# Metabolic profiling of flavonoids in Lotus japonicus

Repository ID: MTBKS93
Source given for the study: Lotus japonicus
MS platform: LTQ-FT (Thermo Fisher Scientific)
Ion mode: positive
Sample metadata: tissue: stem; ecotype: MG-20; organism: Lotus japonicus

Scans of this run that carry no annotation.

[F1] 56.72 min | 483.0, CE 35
440.0  100
441.1  27
442.0  59
443.0  10
457.6  7
458.5  2
459.5  5

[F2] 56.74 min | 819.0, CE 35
242.1  7
244.0  7
344.0  7
346.0  19
348.0  12
438.0  19
439.2  7
440.0  100
440.9  23
441.9  90
442.9  14
443.9  12
457.6  7
459.6  5
533.9  14
536.0  12
619.0  7
621.1  4

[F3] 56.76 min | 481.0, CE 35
438.0  8
439.2  17
440.0  100
440.9  18
456.4  2
457.5  11

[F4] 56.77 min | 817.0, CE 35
242.2  7
244.2  4
344.0  12
346.0  16
348.0  7
438.0  39
439.0  8
440.0  100
441.1  18
442.0  38
443.0  5
444.1  3
457.0  3
457.6  4
531.9  6
533.9  14
536.0  6
619.0  5

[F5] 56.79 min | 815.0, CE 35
242.1  9
342.1  3
344.0  14
346.0  20
348.1  4
438.0  88
439.0  15
440.0  100
441.0  13
442.0  16
455.7  8
457.4  10
531.9  13
533.1  4
533.9  18
535.0  3
617.1  4
619.1  10

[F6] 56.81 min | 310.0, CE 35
175.0  6
177.0  7
202.0  15
204.0  20
208.1  6
209.1  10
211.1  5
244.1  40
245.1  28
246.1  71
247.1  20
267.0  9
268.0  66
268.9  8
280.0  7
281.1  15
282.0  100
283.0  11

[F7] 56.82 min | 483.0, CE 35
440.0  100
441.0  21
441.9  65
442.9  11
457.6  8
458.9  2
459.7  5

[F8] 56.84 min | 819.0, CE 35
242.1  7
244.1  6
343.9  7
346.0  19
348.0  13
438.0  19
439.3  9
440.0  100
441.0  20
441.9  87
442.9  13
443.9  11
457.5  6
459.6  5
534.0  14
536.0  12
618.9  7
621.1  5

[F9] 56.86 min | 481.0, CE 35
438.0  56
439.0  12
440.0  100
441.0  13
455.6  5
457.0  4
457.7  6

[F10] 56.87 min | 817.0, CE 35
242.1  8
244.2  5
343.9  12
346.1  19
348.0  10
437.9  48
439.1  18
439.9  100
440.9  18
441.9  61
443.0  6
444.1  4
455.7  4
457.6  7
532.0  7
533.9  21
536.0  8
619.1  9

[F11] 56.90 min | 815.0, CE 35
242.1  12
244.1  5
343.9  23
344.9  4
346.0  21
348.0  3
438.0  93
439.2  22
440.1  100
441.0  14
442.0  26
455.4  5
457.3  4
531.9  12
533.9  14
536.1  4
617.0  5
619.0  7

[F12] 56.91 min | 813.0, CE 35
342.1  6
343.9  13
346.0  9
438.0  100
439.0  12
440.0  48
455.7  6
532.1  12
534.3  5
617.2  13
666.8  5
680.5  19
720.8  5
723.7  5
736.6  12
737.4  19
738.5  8
802.6  16

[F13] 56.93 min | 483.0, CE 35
439.9  38
441.0  33
442.0  100
443.0  16
457.5  4
458.6  6
459.6  8

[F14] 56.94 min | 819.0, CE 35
242.1  6
343.9  11
346.1  18
347.0  5
348.1  14
437.9  24
439.0  9
439.9  99
440.9  22
441.9  100
443.0  18
444.1  13
457.2  6
534.0  13
534.9  5
536.0  10
619.1  6
621.0  4

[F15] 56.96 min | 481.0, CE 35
438.0  7
439.2  19
440.0  100
441.0  16
456.7  3
457.6  8

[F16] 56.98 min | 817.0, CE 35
242.1  7
244.1  3
344.0  11
346.0  15
348.1  5
438.0  47
439.1  11
440.0  100
441.0  16
441.9  28
443.0  3
455.6  3
457.6  5
532.0  7
533.2  3
534.0  13
535.9  4
619.1  6

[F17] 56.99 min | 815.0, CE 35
242.1  9
344.0  17
345.0  2
346.1  15
348.0  3
438.0  91
439.1  20
440.0  100
441.1  13
442.1  19
455.4  5
457.6  5
532.0  16
533.0  5
534.0  12
535.0  2
617.1  5
619.1  7

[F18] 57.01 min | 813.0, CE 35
242.1  9
344.0  18
346.1  7
438.0  100
439.0  10
440.0  57
455.4  7
532.0  14
533.9  7
617.2  6
681.0  20
723.2  6
736.2  7
737.3  60
738.5  5
788.9  12
802.3  10
803.0  13
